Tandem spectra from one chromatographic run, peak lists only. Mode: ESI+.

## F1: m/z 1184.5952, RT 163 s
peak_mz <- c(531.2734, 1184.5975, 637.3034, 548.2985, 974.9571, 654.3289, 397.1994, 659.2852)
height <- c(1.00, 0.46, 0.15, 0.08, 0.07, 0.05, 0.04, 0.03)

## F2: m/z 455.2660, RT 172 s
peak_mz <- c(379.2824, 455.2644, 339.2199, 395.2479, 357.3003, 321.2083, 339.2879, 357.2273)
height <- c(1.00, 0.23, 0.18, 0.08, 0.07, 0.07, 0.05, 0.04)

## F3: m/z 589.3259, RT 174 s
peak_mz <- c(553.2547, 589.3251, 59.0624, 419.1850)
height <- c(1.00, 0.99, 0.37, 0.05)

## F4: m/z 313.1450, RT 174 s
peak_mz <- c(149.0219, 91.0537, 205.0848, 296.1867, 209.0814, 91.0731, 176.0593, 65.0393)
height <- c(1.00, 0.62, 0.29, 0.25, 0.09, 0.09, 0.04, 0.04)

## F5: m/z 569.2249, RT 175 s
peak_mz <- c(560.3685, 501.2939, 569.2290, 355.3203)
height <- c(1.00, 0.73, 0.72, 0.05)

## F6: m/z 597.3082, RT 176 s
peak_mz <- c(597.3065, 569.2291, 59.0621, 560.3661, 539.3906, 501.2925, 455.1339, 562.4995, 538.3862, 595.3931)
height <- c(1.00, 0.20, 0.13, 0.09, 0.06, 0.05, 0.03, 0.01, 0.01, 0.01)

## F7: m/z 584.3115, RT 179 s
peak_mz <- c(584.3124, 539.2550, 159.0797, 483.1924, 231.0780, 175.0147, 253.1208, 413.2648)
height <- c(1.00, 0.97, 0.25, 0.14, 0.06, 0.05, 0.04, 0.03)

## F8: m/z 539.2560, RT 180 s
peak_mz <- c(539.2533, 184.0721, 159.0800, 468.3431, 521.3762, 185.0746, 483.1897, 104.1065, 175.0137, 231.0781)
height <- c(1.00, 0.75, 0.38, 0.37, 0.33, 0.22, 0.19, 0.11, 0.10, 0.09)

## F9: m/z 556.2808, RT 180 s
peak_mz <- c(539.2540, 539.3898, 159.0797, 373.0981, 483.1934, 357.0694, 521.3749, 184.0725, 371.1031, 231.0780)
height <- c(1.00, 0.48, 0.23, 0.19, 0.10, 0.10, 0.07, 0.06, 0.06, 0.05)

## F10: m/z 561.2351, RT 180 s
peak_mz <- c(539.2541, 561.2366, 556.4358, 483.1957, 357.0645, 373.0959, 159.0807, 556.2651, 539.4022, 502.2979)
height <- c(1.00, 0.95, 0.22, 0.17, 0.12, 0.11, 0.10, 0.10, 0.09, 0.08)

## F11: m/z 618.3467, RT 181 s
peak_mz <- c(616.1746, 88.1125, 557.1601, 531.2718, 559.1684, 119.0852, 88.0756)
height <- c(1.00, 0.35, 0.17, 0.15, 0.04, 0.04, 0.04)

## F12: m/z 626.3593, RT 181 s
peak_mz <- c(626.3574, 618.3771, 618.1838, 616.1749, 531.2717, 618.3406, 88.1124, 559.1614, 557.1640, 609.3945)
height <- c(1.00, 0.92, 0.73, 0.43, 0.29, 0.29, 0.24, 0.12, 0.10, 0.07)

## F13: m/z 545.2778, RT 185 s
peak_mz <- c(531.2731, 435.1685, 545.2839, 263.1289, 229.0022, 397.1975, 411.1824, 119.0847, 183.0407, 133.0648)
height <- c(1.00, 0.27, 0.10, 0.10, 0.09, 0.08, 0.07, 0.06, 0.05, 0.03)

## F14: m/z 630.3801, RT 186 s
peak_mz <- c(431.3877, 624.4465, 165.0895, 607.4241, 531.2677, 569.2271, 119.0848)
height <- c(1.00, 0.51, 0.22, 0.12, 0.06, 0.06, 0.03)

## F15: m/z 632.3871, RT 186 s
peak_mz <- c(630.3945, 431.3857, 624.4496, 531.2736, 607.4135, 630.4922, 88.1133, 102.1273, 435.1680, 570.3075)
height <- c(1.00, 0.63, 0.49, 0.26, 0.20, 0.14, 0.07, 0.06, 0.06, 0.06)

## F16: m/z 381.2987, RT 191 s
peak_mz <- c(369.2881, 367.2812, 381.2981)
height <- c(1.00, 0.84, 0.50)

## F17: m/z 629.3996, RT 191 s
peak_mz <- c(574.3831, 629.4011, 515.3102, 369.3353, 199.0221, 146.9811, 453.3663)
height <- c(1.00, 0.63, 0.48, 0.10, 0.04, 0.04, 0.03)

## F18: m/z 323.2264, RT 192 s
peak_mz <- c(323.2251, 56.9675, 239.1473, 222.1187, 121.1150, 72.0529, 71.9511, 235.1168)
height <- c(1.00, 0.14, 0.10, 0.10, 0.04, 0.03, 0.03, 0.03)

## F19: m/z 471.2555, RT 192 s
peak_mz <- c(471.2557, 341.2351, 359.2469, 327.2192, 443.2697, 413.2662, 345.2297, 443.3384, 383.2764, 401.2565)
height <- c(1.00, 0.49, 0.38, 0.29, 0.22, 0.22, 0.22, 0.09, 0.09, 0.07)

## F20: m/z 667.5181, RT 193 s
peak_mz <- c(667.5174, 602.3542, 607.4947, 327.2197, 341.2369, 219.1734, 345.2304, 597.4031, 383.2477, 359.2476)
height <- c(1.00, 0.92, 0.11, 0.08, 0.08, 0.07, 0.07, 0.05, 0.04, 0.04)

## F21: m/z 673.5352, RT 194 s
peak_mz <- c(329.2425, 667.5170, 673.5311, 602.3543, 367.2827, 341.2361, 327.2204, 345.2296, 359.2462, 607.4956)
height <- c(1.00, 0.80, 0.52, 0.28, 0.16, 0.10, 0.09, 0.08, 0.07, 0.07)

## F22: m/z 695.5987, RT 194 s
peak_mz <- c(351.3077, 329.2418, 695.5999, 673.5328, 667.5180, 367.2801, 602.3541, 350.3063)
height <- c(1.00, 0.36, 0.26, 0.18, 0.12, 0.06, 0.05, 0.05)

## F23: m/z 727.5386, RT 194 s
peak_mz <- c(667.5168, 719.5596, 443.2676, 727.5410, 607.4938, 383.2502, 327.2191, 341.2353, 345.2301, 359.2467)
height <- c(1.00, 0.96, 0.22, 0.11, 0.09, 0.08, 0.06, 0.06, 0.04, 0.03)

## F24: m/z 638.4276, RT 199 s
peak_mz <- c(638.4250, 59.0621, 444.3785, 582.2435, 621.3069, 184.0724, 444.2747, 582.2841, 581.2462, 342.2396)
height <- c(1.00, 0.28, 0.23, 0.06, 0.05, 0.03, 0.02, 0.02, 0.02, 0.02)

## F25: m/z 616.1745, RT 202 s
peak_mz <- c(616.1751, 515.3098, 574.3818, 369.3365, 557.1611, 146.9809)
height <- c(1.00, 0.79, 0.63, 0.09, 0.07, 0.03)

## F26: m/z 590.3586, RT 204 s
peak_mz <- c(590.3561, 552.3994, 184.0731, 534.3909, 531.2838, 369.3336)
height <- c(1.00, 0.88, 0.44, 0.15, 0.13, 0.05)

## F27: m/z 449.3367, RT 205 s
peak_mz <- c(413.2642, 59.0624, 449.3334, 301.1419)
height <- c(1.00, 0.28, 0.17, 0.05)

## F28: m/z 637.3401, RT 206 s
peak_mz <- c(578.4174, 637.3334, 184.0733, 560.4044, 581.2769, 353.1886)
height <- c(1.00, 0.88, 0.16, 0.08, 0.07, 0.05)

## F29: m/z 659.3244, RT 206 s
peak_mz <- c(637.3081, 581.2731, 654.3318, 353.1861, 393.0847, 525.1865)
height <- c(1.00, 0.11, 0.05, 0.04, 0.04, 0.03)

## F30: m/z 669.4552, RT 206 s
peak_mz <- c(659.2918, 637.3057, 669.4566)
height <- c(1.00, 0.32, 0.16)

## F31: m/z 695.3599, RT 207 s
peak_mz <- c(695.3593, 682.3611, 637.3382, 59.0624, 581.2777)
height <- c(1.00, 0.26, 0.10, 0.07, 0.02)

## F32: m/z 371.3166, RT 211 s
peak_mz <- c(341.0925, 341.2713, 371.3112, 59.0626, 241.1772, 88.1127, 129.0545, 259.1909, 111.0462, 147.0649)
height <- c(1.00, 0.92, 0.66, 0.47, 0.44, 0.40, 0.40, 0.38, 0.33, 0.32)

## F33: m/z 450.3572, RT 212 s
peak_mz <- c(436.3426, 391.2834, 59.0622, 149.0230, 60.0828, 60.0655, 167.0340, 279.1591, 436.1735, 167.0699)
height <- c(1.00, 0.96, 0.85, 0.61, 0.19, 0.12, 0.12, 0.11, 0.05, 0.05)

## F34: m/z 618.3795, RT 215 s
peak_mz <- c(618.3781, 88.1127, 522.3553, 559.1666, 531.2758, 184.0753, 228.2685, 558.2391, 411.3097, 558.2869)
height <- c(1.00, 0.20, 0.16, 0.11, 0.05, 0.04, 0.03, 0.02, 0.02, 0.01)

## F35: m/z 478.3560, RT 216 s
peak_mz <- c(413.2659, 88.1134, 301.1433, 88.0768, 391.2831)
height <- c(1.00, 0.97, 0.08, 0.06, 0.03)

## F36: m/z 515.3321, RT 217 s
peak_mz <- c(413.2642, 478.3850, 515.3289, 471.3427, 453.3360)
height <- c(1.00, 0.81, 0.35, 0.21, 0.06)

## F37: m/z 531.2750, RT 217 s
peak_mz <- c(531.2740, 119.0856, 413.2650, 515.3311, 478.3911, 133.0654, 471.3472, 453.3362, 397.2024, 498.2858)
height <- c(1.00, 0.86, 0.51, 0.42, 0.35, 0.27, 0.14, 0.13, 0.09, 0.08)

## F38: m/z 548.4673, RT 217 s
peak_mz <- c(531.2736, 279.2310, 548.4658, 119.0860, 251.2000, 531.4438, 397.2021, 133.0653, 411.1845, 413.2647)
height <- c(1.00, 0.37, 0.35, 0.32, 0.21, 0.16, 0.13, 0.09, 0.08, 0.06)

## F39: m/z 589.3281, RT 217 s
peak_mz <- c(531.2770, 589.3251, 576.3337, 559.4728, 59.0625, 397.2026, 576.4954, 411.1762, 576.4406, 576.4618)
height <- c(1.00, 0.68, 0.48, 0.20, 0.18, 0.17, 0.10, 0.09, 0.08, 0.08)

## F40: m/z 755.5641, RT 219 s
peak_mz <- c(480.2765, 498.2866, 755.5608, 738.5333, 462.2662, 383.3308, 337.2514, 355.2626, 126.0221, 365.1375)
height <- c(1.00, 0.49, 0.45, 0.37, 0.27, 0.16, 0.08, 0.07, 0.05, 0.04)

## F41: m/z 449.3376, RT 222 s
peak_mz <- c(59.0621, 449.3355, 429.2386, 423.3443)
height <- c(1.00, 0.65, 0.12, 0.03)

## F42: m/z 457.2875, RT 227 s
peak_mz <- c(413.2654, 457.2852, 401.2242, 301.1405, 341.2371, 397.2897, 359.2408)
height <- c(1.00, 0.13, 0.10, 0.05, 0.05, 0.04, 0.03)

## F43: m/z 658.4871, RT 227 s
peak_mz <- c(658.4879, 177.0897, 413.2646, 401.2229, 617.1791, 457.2874, 345.1593, 598.4166, 133.0642, 359.2461)
height <- c(1.00, 0.41, 0.15, 0.09, 0.09, 0.07, 0.06, 0.04, 0.04, 0.03)

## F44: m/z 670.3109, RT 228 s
peak_mz <- c(653.2817, 658.4852, 658.3126, 597.2162, 670.3038, 653.3578, 177.0896, 541.1585, 617.1822, 459.2647)
height <- c(1.00, 0.79, 0.30, 0.23, 0.21, 0.10, 0.09, 0.09, 0.06, 0.05)

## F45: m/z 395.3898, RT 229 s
peak_mz <- c(149.0235, 393.2953, 150.0277, 151.0284, 395.3903, 219.0575, 59.0646, 168.0395, 378.3197, 351.1887)
height <- c(1.00, 0.89, 0.85, 0.57, 0.44, 0.30, 0.30, 0.20, 0.15, 0.11)

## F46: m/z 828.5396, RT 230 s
peak_mz <- c(828.5359, 814.5560, 184.0724, 796.5437, 788.5425, 437.3436, 810.5255)
height <- c(1.00, 0.77, 0.20, 0.16, 0.13, 0.02, 0.02)

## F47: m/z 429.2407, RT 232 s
peak_mz <- c(429.2399, 383.3299, 358.3100, 384.3394, 358.3302)
height <- c(1.00, 0.89, 0.05, 0.04, 0.04)

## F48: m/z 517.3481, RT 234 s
peak_mz <- c(517.3488, 512.4001, 421.3679, 495.3659, 467.3730, 494.3589, 512.3357, 477.3654, 379.3599, 449.3635)
height <- c(1.00, 0.18, 0.13, 0.09, 0.06, 0.05, 0.04, 0.04, 0.04, 0.03)

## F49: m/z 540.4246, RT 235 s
peak_mz <- c(540.4249, 517.3488, 479.2865, 421.3643, 517.2747, 512.3865, 523.4190, 512.3380)
height <- c(1.00, 0.71, 0.06, 0.04, 0.04, 0.04, 0.02, 0.02)

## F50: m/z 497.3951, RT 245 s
peak_mz <- c(497.3906, 484.3980, 59.0621, 184.0726, 484.3545, 415.2712, 185.0770, 413.2583, 104.1076, 283.1835)
height <- c(1.00, 0.77, 0.38, 0.28, 0.24, 0.08, 0.08, 0.05, 0.05, 0.04)

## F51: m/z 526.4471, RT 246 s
peak_mz <- c(526.4434, 88.1127, 497.3428, 497.4005, 327.2013, 184.0714, 509.4144, 185.0754, 415.2769, 497.2686)
height <- c(1.00, 0.55, 0.19, 0.10, 0.07, 0.06, 0.05, 0.04, 0.03, 0.03)

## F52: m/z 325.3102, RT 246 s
peak_mz <- c(226.1871, 163.1471, 88.1140, 71.0877, 127.0907, 69.0725, 280.1019, 308.2562, 266.1794, 139.1098)
height <- c(1.00, 0.88, 0.82, 0.68, 0.67, 0.50, 0.46, 0.36, 0.34, 0.32)

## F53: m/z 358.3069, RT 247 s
peak_mz <- c(358.3088, 341.0947, 325.3106, 292.9850, 342.3360, 256.9619, 313.3275, 247.0495, 274.9778, 88.1112)
height <- c(1.00, 0.48, 0.28, 0.17, 0.12, 0.06, 0.06, 0.04, 0.04, 0.03)

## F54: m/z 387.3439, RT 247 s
peak_mz <- c(358.3089, 341.0956, 369.3399, 292.9887, 173.1289, 358.3649, 215.1428, 370.3269, 346.3075, 313.3295)
height <- c(1.00, 0.49, 0.24, 0.15, 0.11, 0.10, 0.10, 0.07, 0.06, 0.05)

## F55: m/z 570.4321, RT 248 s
peak_mz <- c(413.2661, 570.4372, 177.0902, 301.1413, 371.2086)
height <- c(1.00, 0.29, 0.19, 0.06, 0.04)

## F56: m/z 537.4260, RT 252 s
peak_mz <- c(537.4241, 59.0623, 417.2856, 451.3086, 435.3081, 519.4472, 335.1671, 435.2918, 418.0653, 479.3590)
height <- c(1.00, 0.26, 0.03, 0.02, 0.02, 0.01, 0.01, 0.01, 0.01, 0.01)

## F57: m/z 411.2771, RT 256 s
peak_mz <- c(369.2659, 411.2796, 387.2780, 387.2939, 150.0261, 88.1136, 151.0288, 351.2529, 152.0293, 383.2903)
height <- c(1.00, 0.22, 0.20, 0.12, 0.11, 0.11, 0.11, 0.10, 0.09, 0.08)

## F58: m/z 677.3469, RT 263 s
peak_mz <- c(617.1780, 628.4292, 677.3459, 569.3565, 616.1764, 628.4716, 558.1655)
height <- c(1.00, 0.22, 0.10, 0.08, 0.08, 0.07, 0.04)

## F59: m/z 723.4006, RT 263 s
peak_mz <- c(617.1785, 723.4019, 677.3462, 616.1751, 184.0718, 677.2433, 677.1839, 618.1760, 59.0630, 558.1644)
height <- c(1.00, 0.47, 0.11, 0.09, 0.08, 0.08, 0.07, 0.06, 0.06, 0.05)

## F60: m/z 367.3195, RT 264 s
peak_mz <- c(367.3170, 350.3408, 326.3398, 220.9662, 218.1505, 280.0979)
height <- c(1.00, 0.77, 0.11, 0.03, 0.03, 0.02)

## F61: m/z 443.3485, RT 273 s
peak_mz <- c(360.3232, 396.3961, 338.3404, 361.3276, 396.3308, 425.3411, 338.3613, 379.2288, 321.3124, 426.3253)
height <- c(1.00, 0.62, 0.59, 0.35, 0.23, 0.20, 0.16, 0.14, 0.12, 0.12)

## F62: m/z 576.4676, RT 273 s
peak_mz <- c(559.4720, 576.4649, 352.2497, 541.4601, 334.2408, 558.4543, 443.3353, 279.2319, 523.4514, 361.3288)
height <- c(1.00, 0.77, 0.36, 0.22, 0.20, 0.12, 0.11, 0.11, 0.09, 0.06)

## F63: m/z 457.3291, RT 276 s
peak_mz <- c(457.3304, 436.3136, 394.3002, 436.3488, 391.2828, 397.2964, 415.3062, 149.0239, 412.3093, 436.3993)
height <- c(1.00, 0.69, 0.60, 0.23, 0.19, 0.13, 0.11, 0.09, 0.09, 0.08)

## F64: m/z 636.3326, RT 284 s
peak_mz <- c(621.3062, 619.4715, 219.1721, 601.4583, 335.1857, 619.2883, 565.2507, 509.1799, 509.1960, 540.9623)
height <- c(1.00, 0.29, 0.19, 0.15, 0.11, 0.10, 0.08, 0.08, 0.07, 0.05)

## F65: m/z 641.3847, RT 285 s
peak_mz <- c(624.3185, 512.1928, 568.2554, 511.1900, 623.3156, 567.2523)
height <- c(1.00, 0.12, 0.12, 0.08, 0.05, 0.04)

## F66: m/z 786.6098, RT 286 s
peak_mz <- c(720.4131, 184.0719, 720.2783, 768.5534, 575.5365, 738.2888, 621.3038, 644.2900, 726.2957, 659.2601)
height <- c(1.00, 0.62, 0.26, 0.23, 0.19, 0.18, 0.13, 0.12, 0.08, 0.06)

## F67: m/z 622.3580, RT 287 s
peak_mz <- c(510.1881, 566.2501, 509.1846, 454.1259, 223.0517, 453.1224, 336.1802, 279.1142, 565.2458, 280.1179)
height <- c(1.00, 0.76, 0.35, 0.24, 0.16, 0.15, 0.14, 0.14, 0.12, 0.11)

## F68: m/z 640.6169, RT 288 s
peak_mz <- c(623.3137, 511.1908, 567.2535, 510.1884, 622.3121, 566.2504, 454.1263, 455.1288, 336.1805, 509.1836)
height <- c(1.00, 0.24, 0.23, 0.18, 0.07, 0.07, 0.06, 0.05, 0.04, 0.03)

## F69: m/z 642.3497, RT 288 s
peak_mz <- c(625.3199, 511.1894, 623.3141, 510.1860, 455.1274, 567.2526, 642.3450, 454.1255, 569.2560, 513.1945)
height <- c(1.00, 0.59, 0.58, 0.31, 0.19, 0.19, 0.17, 0.14, 0.11, 0.11)

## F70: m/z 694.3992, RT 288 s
peak_mz <- c(694.3959, 661.5280, 661.2658, 184.0725, 74.0979, 579.5303, 621.3062, 625.3217, 644.4249, 565.2502)
height <- c(1.00, 0.43, 0.18, 0.17, 0.14, 0.13, 0.08, 0.04, 0.02, 0.02)

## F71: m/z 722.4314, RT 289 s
peak_mz <- c(722.4261, 621.3081, 102.1283, 694.3954, 509.1830, 565.2458)
height <- c(1.00, 0.52, 0.22, 0.04, 0.03, 0.03)

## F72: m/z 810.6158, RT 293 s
peak_mz <- c(509.1838, 621.3083, 453.1220, 565.2458, 184.0733, 223.0516, 279.1147, 335.1778, 750.4678, 271.2050)
height <- c(1.00, 0.80, 0.38, 0.33, 0.18, 0.17, 0.17, 0.10, 0.09, 0.09)

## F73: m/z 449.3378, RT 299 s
peak_mz <- c(59.0631, 449.3388, 436.3432, 391.2850, 149.0234, 413.2690, 419.3181, 279.1607, 167.0370)
height <- c(1.00, 0.68, 0.50, 0.40, 0.28, 0.12, 0.08, 0.07, 0.03)

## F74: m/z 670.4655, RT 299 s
peak_mz <- c(670.4661, 517.3516, 625.4102, 385.2960, 505.3525, 105.0732, 517.4172, 449.3393, 119.0854, 429.3253)
height <- c(1.00, 0.35, 0.24, 0.07, 0.04, 0.03, 0.03, 0.02, 0.01, 0.01)

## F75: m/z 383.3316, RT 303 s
peak_mz <- c(354.3724, 383.3300, 284.2949)
height <- c(1.00, 0.50, 0.13)

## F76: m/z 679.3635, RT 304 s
peak_mz <- c(679.3616, 608.4626, 59.0623, 184.0737, 619.1806, 445.3740, 591.4864, 590.4459)
height <- c(1.00, 0.21, 0.10, 0.06, 0.02, 0.02, 0.01, 0.01)

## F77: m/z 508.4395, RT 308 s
peak_mz <- c(413.2628, 436.3412, 391.2803, 149.0228, 508.4376, 167.0344, 463.3714, 279.1598, 301.1380, 341.2725)
height <- c(1.00, 0.74, 0.53, 0.51, 0.25, 0.12, 0.10, 0.09, 0.07, 0.04)

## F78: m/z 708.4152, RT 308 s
peak_mz <- c(675.5421, 184.0741, 708.4117, 88.1123, 616.1708)
height <- c(1.00, 0.87, 0.37, 0.10, 0.06)

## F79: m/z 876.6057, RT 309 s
peak_mz <- c(599.5028, 822.4989, 859.5297, 313.2739)
height <- c(1.00, 0.30, 0.15, 0.06)

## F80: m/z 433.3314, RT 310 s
peak_mz <- c(433.3256, 149.0227, 85.1025, 71.0860, 261.1120, 417.1526, 57.0767, 307.1868, 141.1623, 289.1879)
height <- c(1.00, 0.61, 0.20, 0.20, 0.17, 0.12, 0.09, 0.08, 0.08, 0.07)

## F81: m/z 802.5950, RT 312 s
peak_mz <- c(697.5226, 802.5889, 784.5817, 638.4500, 514.4575, 184.0723)
height <- c(1.00, 0.96, 0.45, 0.38, 0.26, 0.22)

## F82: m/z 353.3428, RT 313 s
peak_mz <- c(353.3388, 69.0710, 270.1073, 127.0874, 86.0987)
height <- c(1.00, 0.44, 0.41, 0.12, 0.09)

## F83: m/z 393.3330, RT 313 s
peak_mz <- c(383.3300, 393.3344, 149.0222, 150.0254, 151.0279, 353.3604, 348.3194, 167.0305, 168.0334, 281.1695)
height <- c(1.00, 0.46, 0.45, 0.40, 0.26, 0.14, 0.06, 0.06, 0.05, 0.04)

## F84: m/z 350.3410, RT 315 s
peak_mz <- c(350.3404, 279.0931, 219.0571, 149.0221, 195.0161, 267.1421, 195.0516, 237.0672, 279.2127, 177.0078)
height <- c(1.00, 0.29, 0.20, 0.14, 0.14, 0.07, 0.07, 0.06, 0.03, 0.03)

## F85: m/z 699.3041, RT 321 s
peak_mz <- c(523.2589, 159.0806, 657.1716, 159.0204, 215.0823, 184.0763, 449.3366, 523.3766, 253.1180)
height <- c(1.00, 0.30, 0.17, 0.07, 0.06, 0.05, 0.05, 0.04, 0.04)

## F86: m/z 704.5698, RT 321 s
peak_mz <- c(704.5668, 184.0730, 185.0763, 186.0773, 523.2600, 657.1683, 699.5299, 187.0801, 686.5621, 702.3022)
height <- c(1.00, 0.27, 0.11, 0.10, 0.04, 0.02, 0.02, 0.02, 0.01, 0.01)

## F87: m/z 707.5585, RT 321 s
peak_mz <- c(704.5652, 707.5647, 184.0731, 648.4933, 524.4990, 185.0767, 186.0766)
height <- c(1.00, 0.74, 0.17, 0.16, 0.10, 0.09, 0.05)

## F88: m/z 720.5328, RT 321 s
peak_mz <- c(707.5644, 704.5675, 648.4920, 524.4984, 558.5128, 184.0725, 500.4836, 518.4923, 621.3381, 616.1732)
height <- c(1.00, 0.46, 0.32, 0.19, 0.11, 0.11, 0.07, 0.07, 0.06, 0.05)

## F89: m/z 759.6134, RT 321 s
peak_mz <- c(701.5576, 184.0732, 728.5214)
height <- c(1.00, 0.45, 0.28)

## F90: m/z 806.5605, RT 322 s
peak_mz <- c(806.5587, 800.5710, 800.5285, 184.0727, 772.5436, 724.5483, 661.4623, 693.4534)
height <- c(1.00, 0.90, 0.70, 0.34, 0.14, 0.08, 0.05, 0.03)

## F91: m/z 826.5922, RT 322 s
peak_mz <- c(824.5734, 826.5883, 808.5786, 184.0727, 806.5687, 822.5031, 765.4773, 436.3403, 822.5746, 641.4451)
height <- c(1.00, 0.53, 0.34, 0.25, 0.22, 0.20, 0.05, 0.04, 0.03, 0.03)

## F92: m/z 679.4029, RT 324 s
peak_mz <- c(679.3982, 621.3460, 340.3577, 59.0622, 666.3838, 184.0730, 415.1798)
height <- c(1.00, 0.41, 0.32, 0.08, 0.07, 0.02, 0.01)

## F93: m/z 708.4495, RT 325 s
peak_mz <- c(708.4504, 679.3972, 621.3456, 340.3560, 88.1127, 649.4975, 679.7057, 525.5067, 679.5180)
height <- c(1.00, 0.36, 0.17, 0.11, 0.10, 0.05, 0.03, 0.03, 0.01)

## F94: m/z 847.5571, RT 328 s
peak_mz <- c(778.5361, 847.5590, 184.0731, 552.3441, 219.1744, 770.5116, 830.5298)
height <- c(1.00, 0.65, 0.17, 0.08, 0.08, 0.06, 0.03)

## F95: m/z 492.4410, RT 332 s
peak_mz <- c(469.3636, 429.3711, 492.4385, 431.3515, 447.3438, 475.2968, 102.1275, 165.0898, 419.2356, 149.0215)
height <- c(1.00, 0.88, 0.78, 0.22, 0.18, 0.10, 0.10, 0.09, 0.05, 0.04)

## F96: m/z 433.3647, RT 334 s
peak_mz <- c(149.0239, 391.2838, 433.3645, 167.0347, 279.1569)
height <- c(1.00, 0.18, 0.11, 0.06, 0.05)

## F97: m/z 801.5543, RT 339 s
peak_mz <- c(219.1739, 801.5461, 784.5214, 728.4606, 220.1417, 203.1427, 220.2569, 220.0214, 798.9800, 219.7924)
height <- c(1.00, 0.75, 0.42, 0.09, 0.08, 0.05, 0.05, 0.04, 0.04, 0.03)

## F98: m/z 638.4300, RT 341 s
peak_mz <- c(621.3062, 551.3271, 638.4328, 609.3813, 439.2041, 495.2652, 88.1126, 565.2497, 383.1389, 609.4611)
height <- c(1.00, 0.65, 0.55, 0.50, 0.37, 0.25, 0.19, 0.19, 0.17, 0.15)

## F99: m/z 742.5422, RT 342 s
peak_mz <- c(572.5221, 554.5123, 742.5377, 734.5712, 184.0731, 536.5032, 282.2800, 300.2899, 264.2682, 553.5117)
height <- c(1.00, 0.96, 0.65, 0.65, 0.22, 0.17, 0.16, 0.06, 0.04, 0.04)

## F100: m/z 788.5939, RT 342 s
peak_mz <- c(752.5190, 730.5369, 788.5896, 693.4431, 569.4512, 184.0729, 547.4697)
height <- c(1.00, 0.54, 0.26, 0.20, 0.20, 0.16, 0.06)

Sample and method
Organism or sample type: Mus musculus
Study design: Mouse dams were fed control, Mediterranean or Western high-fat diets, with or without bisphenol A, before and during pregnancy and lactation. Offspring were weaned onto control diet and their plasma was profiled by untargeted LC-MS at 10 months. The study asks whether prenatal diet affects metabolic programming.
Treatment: maternal Mediterranean high-fat diet, no BPA
Time: 10 months
Material: plasma
Data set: Metabolomics Workbench ST000670 - GNPS - Exposure to high fat diets and bisphenol
